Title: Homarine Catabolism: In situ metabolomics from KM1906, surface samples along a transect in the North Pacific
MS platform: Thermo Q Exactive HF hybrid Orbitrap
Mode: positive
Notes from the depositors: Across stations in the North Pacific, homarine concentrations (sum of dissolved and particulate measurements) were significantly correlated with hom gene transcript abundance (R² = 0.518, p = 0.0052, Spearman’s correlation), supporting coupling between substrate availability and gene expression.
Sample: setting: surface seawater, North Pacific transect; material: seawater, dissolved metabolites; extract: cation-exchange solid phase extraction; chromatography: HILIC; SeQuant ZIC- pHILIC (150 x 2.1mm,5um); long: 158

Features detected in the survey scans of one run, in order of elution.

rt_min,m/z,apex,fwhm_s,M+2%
9.12,115.087,1.6e4,10,-
9.13,117.074,4.3e4,13,-
9.13,458.847,2.9e4,7,-
9.13,141.091,2.1e4,56,-
9.13,185.117,1.9e4,14,-
9.13,145.097,1.8e4,41,-
9.13,229.200,1.6e4,6,-
9.15,285.201,1.8e4,31,-
9.15,155.118,1.8e4,30,-
9.15,116.127,1.4e4,16,-
9.16,120.096,2.4e4,10,-
9.16,159.065,1.9e4,22,-
9.16,136.076,1.6e4,20,-
9.16,71.050,1.5e4,43,-
9.18,349.995,5.5e4,27,-
9.18,76.104,5.5e4,16,-
9.18,124.112,1.9e4,20,-
9.18,98.061,1.6e4,40,-
9.18,75.097,1.6e4,5,-
9.18,179.064,1.6e4,45,-
9.18,219.941,1.6e4,13,-
9.19,241.004,1.9e4,45,-
9.19,282.031,1.4e4,7,-
9.21,96.922,3.7e4,26,-
9.21,77.039,2.8e4,61,-
9.21,147.077,1.7e4,18,-
9.21,201.092,1.7e4,15,-
9.21,167.079,1.7e4,13,-
9.21,314.780,1.7e4,18,-
9.21,198.113,1.6e4,10,-
9.21,157.170,1.6e4,17,-
9.21,133.062,1.4e4,23,-
9.22,237.936,4.2e4,12,-
9.22,418.153,2.6e4,12,-
9.22,520.356,2.1e4,14,-
9.22,518.803,1.4e4,21,-
9.24,373.095,4.5e4,12,-
9.24,198.011,3.8e4,23,-
9.24,407.954,2.5e4,24,-
9.24,254.824,2.3e4,20,-
9.24,221.938,1.7e4,11,-
9.24,227.201,1.6e4,35,-
9.24,356.280,1.6e4,18,-
9.24,251.985,1.5e4,65,-
9.24,138.055,1.5e4,21,-
9.25,476.858,1.9e4,30,-
9.25,157.097,1.8e4,41,-
9.25,231.875,1.7e4,22,-
9.25,170.118,1.7e4,32,-
9.25,186.197,1.6e4,12,-
9.25,371.327,1.4e4,7,-
9.27,148.035,5.8e4,33,-
9.27,244.118,4.6e4,118,-
9.27,156.984,3.1e4,27,-
9.27,121.975,3.0e4,30,-
9.27,174.994,2.1e4,23,-
9.27,115.076,1.9e4,63,-
9.27,207.991,1.7e4,7,-
9.27,117.139,1.4e4,9,-
9.29,205.993,3.2e4,17,-
9.29,152.071,3.0e4,22,-
9.29,680.481,1.8e4,39,-
9.29,467.910,1.6e4,14,-
9.29,262.144,1.6e4,31,-
9.30,196.865,4.3e4,23,-
9.30,256.821,3.4e4,23,-
9.30,409.950,3.2e4,25,-
9.30,200.201,1.4e4,15,-
9.32,257.153,3.9e4,30,-
9.32,226.108,3.7e4,39,-
9.32,214.943,2.4e4,23,-
9.32,98.919,1.7e4,7,-
9.32,174.113,1.7e4,55,-
9.32,115.051,1.6e4,25,-
9.33,284.295,1.8e4,113,-
9.33,122.060,1.7e4,19,-
9.33,263.952,1.6e4,14,-
9.33,226.211,1.6e4,7,-
9.33,136.062,1.5e4,18,-
9.35,294.033,4.9e4,31,-
9.35,233.872,1.9e4,20,-
9.35,258.818,1.9e4,21,-
9.36,351.992,4.7e4,27,-
9.36,200.860,2.3e4,17,-
9.36,516.806,1.8e4,25,-
9.36,137.082,1.7e4,19,-
9.36,252.145,1.7e4,36,-
9.36,244.264,1.6e4,7,-
9.36,209.013,1.6e4,12,-
9.36,574.854,1.5e4,39,-
9.38,198.863,4.3e4,23,-
9.38,140.904,4.0e4,24,-
9.38,552.872,3.2e4,120,-
9.38,456.884,2.0e4,75,-
9.38,216.940,1.8e4,21,-
9.38,416.217,1.7e4,17,-
9.38,416.374,1.6e4,36,-
9.38,209.154,1.5e4,17,-
9.39,278.203,1.5e4,12,-
9.41,212.165,1.6e4,8,-
9.41,130.134,1.6e4,29,-
9.41,202.144,1.5e4,16,-
9.46,198.918,1.7e4,8,-
9.46,211.097,1.6e4,38,-
9.46,246.099,1.5e4,21,-
9.47,289.176,2.0e4,39,-
9.47,312.872,1.9e4,15,-
9.47,158.118,1.9e4,81,-
9.47,143.107,1.8e4,49,-
9.47,536.825,1.6e4,21,-
9.49,146.001,4.8e4,16,-
9.49,276.895,4.0e4,17,-
9.49,189.015,2.8e4,16,-
9.49,73.085,1.9e4,9,-
9.49,311.905,1.7e4,18,-
9.49,148.040,1.5e4,29,-
9.49,332.186,1.4e4,22,-
9.51,414.840,1.8e4,13,-
9.51,354.873,1.5e4,12,-
9.52,147.998,1.4e4,14,-
9.54,143.082,3.6e4,20,-
9.54,336.862,2.7e4,12,-
9.54,186.149,1.8e4,40,-
9.54,251.223,1.6e4,17,-
9.55,278.893,2.0e4,15,-
9.57,166.087,2.1e4,21,-
9.58,123.067,2.0e4,16,-
9.58,158.081,1.8e4,94,-
9.58,130.123,1.6e4,7,-
9.60,214.984,2.8e4,82,-
9.60,160.097,1.9e4,48,-
9.60,113.060,1.6e4,18,-
9.62,111.081,1.7e4,64,-
9.63,149.117,1.8e4,162,-
9.63,277.099,1.5e4,11,-
9.65,166.975,2.4e4,64,-
9.65,96.033,1.9e4,56,-
9.65,154.059,1.6e4,11,-
9.66,556.843,2.4e4,16,-
9.66,432.239,1.5e4,15,-
9.68,126.075,1.4e4,17,-
9.69,96.056,5.3e4,15,-
9.69,69.045,3.6e4,19,-
9.69,110.061,2.3e4,9,-
9.69,120.081,2.0e4,13,-
9.69,369.135,1.8e4,46,-
9.69,291.069,1.7e4,14,-
9.69,300.977,1.5e4,7,-
9.69,128.071,1.4e4,13,-
9.69,150.128,1.4e4,13,-
9.69,117.066,1.4e4,18,-
9.71,120.056,4.2e4,14,-
9.71,77.039,2.8e4,50,-
9.71,97.051,2.1e4,22,-
9.71,209.013,1.9e4,60,-
9.71,445.166,1.8e4,39,-
9.71,66.035,1.6e4,59,-
9.73,85.052,3.8e4,19,-
9.73,84.056,3.0e4,14,-
9.73,151.087,1.6e4,9,-
9.73,115.087,1.6e4,23,-
9.73,101.080,1.5e4,27,-
9.74,60.058,4.4e4,43,-
9.74,148.097,2.4e4,18,-
9.74,151.062,2.3e4,14,-
9.74,123.067,2.2e4,43,-
9.74,125.096,2.1e4,22,-
9.74,73.085,1.6e4,19,-
9.74,108.045,1.6e4,12,-
9.74,139.076,1.5e4,11,-
9.74,278.212,1.5e4,9,-
9.74,390.965,1.4e4,21,-
9.74,422.870,1.4e4,8,-
9.76,188.027,2.0e4,85,-
9.76,116.053,2.0e4,92,-
9.76,109.077,1.8e4,134,-
9.76,144.081,1.6e4,21,-
9.76,200.201,1.6e4,9,-
9.77,218.212,1.5e4,18,-
9.79,164.971,1.7e4,80,-
9.79,105.070,1.5e4,22,-
9.80,178.108,2.6e4,36,-
9.80,227.292,1.9e4,23,-
9.80,170.154,1.8e4,17,-
9.80,158.097,1.6e4,22,-
9.80,106.053,1.6e4,15,-
9.80,261.144,1.5e4,27,-
9.80,476.892,1.5e4,19,-
9.80,477.869,1.5e4,17,-
9.80,130.061,1.4e4,18,-
9.82,179.074,1.7e4,13,-
9.82,114.067,1.6e4,83,-
9.82,142.996,1.5e4,20,-
9.82,180.982,1.4e4,6,-
9.83,261.121,5.0e4,175,-
9.83,136.047,4.6e4,15,-
9.83,166.054,3.4e4,11,-
9.83,256.059,3.2e4,32,-
9.83,160.133,2.7e4,19,-
9.83,114.055,2.5e4,6,-
